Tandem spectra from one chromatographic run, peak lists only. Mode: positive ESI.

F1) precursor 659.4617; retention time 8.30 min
223.148 / 1.000
269.145 / 0.808
333.131 / 0.497
357.245 / 0.450
417.257 / 0.377
465.344 / 0.371
493.225 / 0.391
599.446 / 0.623
657.448 / 0.377
659.457 / 0.583

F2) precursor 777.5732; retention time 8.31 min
226.122 / 0.131
249.119 / 0.131
269.872 / 0.146
328.148 / 0.125
354.803 / 0.125
439.291 / 0.134
707.508 / 0.158
755.468 / 0.131
775.894 / 0.137
777.572 / 1.000

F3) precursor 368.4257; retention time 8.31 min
184.894 / 0.158
186.032 / 0.155
189.121 / 0.135
199.021 / 0.142
231.084 / 0.100
264.138 / 0.113
320.135 / 0.103
329.967 / 0.213
339.680 / 0.119
368.424 / 1.000

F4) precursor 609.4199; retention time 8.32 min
184.891 / 0.107
282.281 / 0.174
323.398 / 0.104
337.186 / 0.084
480.145 / 0.087
606.437 / 0.101
606.653 / 0.117
606.897 / 0.159
607.425 / 0.098
609.417 / 1.000

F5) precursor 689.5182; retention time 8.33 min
97.098 / 0.061
158.969 / 0.070
201.133 / 0.062
219.134 / 0.062
645.401 / 0.065
653.313 / 0.069
685.453 / 0.066
686.420 / 0.122
686.941 / 0.181
689.513 / 1.000

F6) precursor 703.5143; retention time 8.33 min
226.950 / 0.374
281.053 / 0.241
331.176 / 0.128
361.329 / 0.187
367.136 / 0.137
479.261 / 0.130
480.260 / 0.199
591.386 / 0.166
701.400 / 0.132
703.510 / 1.000

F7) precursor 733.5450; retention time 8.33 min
226.950 / 0.186
242.107 / 0.172
264.934 / 0.130
324.322 / 0.144
395.322 / 0.141
454.941 / 0.130
461.122 / 0.136
568.298 / 0.133
573.014 / 0.155
733.551 / 1.000

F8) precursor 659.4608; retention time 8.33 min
184.994 / 0.426
223.150 / 0.620
253.093 / 0.612
269.153 / 0.744
290.097 / 0.434
487.312 / 0.558
599.436 / 0.736
600.445 / 0.706
601.442 / 0.558
659.469 / 1.000

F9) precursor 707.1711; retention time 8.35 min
241.955 / 0.139
242.925 / 0.137
323.165 / 0.142
357.071 / 0.180
371.177 / 0.188
439.165 / 0.139
591.378 / 0.209
703.507 / 0.434
705.505 / 0.196
707.165 / 1.000

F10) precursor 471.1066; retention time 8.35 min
106.064 / 0.174
123.116 / 0.177
128.146 / 0.291
158.961 / 0.155
166.979 / 0.158
172.116 / 1.000
288.029 / 0.158
311.045 / 0.174
369.192 / 0.174
469.381 / 0.313

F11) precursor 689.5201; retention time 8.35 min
473.114 / 0.102
524.860 / 0.103
637.296 / 0.172
653.314 / 0.156
663.967 / 0.105
665.229 / 0.095
685.405 / 0.110
686.436 / 0.321
687.445 / 0.163
689.514 / 1.000

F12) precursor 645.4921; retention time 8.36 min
195.107 / 0.056
225.745 / 0.054
275.151 / 0.065
279.074 / 0.059
460.660 / 0.056
498.236 / 0.055
600.258 / 0.065
642.416 / 0.099
643.437 / 0.055
645.488 / 1.000

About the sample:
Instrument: maXis
Preparation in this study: Compounds diluted from 10 mM DMSO stock to 10 µM in methanol; Kinetex C18 column, 7 min water-acetonitrile gradient with 0.1% formic acid; maXis qTOF, positive ESI, data-dependent MS/MS.
This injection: material: natural product library compound MLS001076861; method: Bruker maXis qTOF, positive ESI, C18 reversed phase LC-MS/MS; run type: standard
Project: NIH Natural Products Library
Accession: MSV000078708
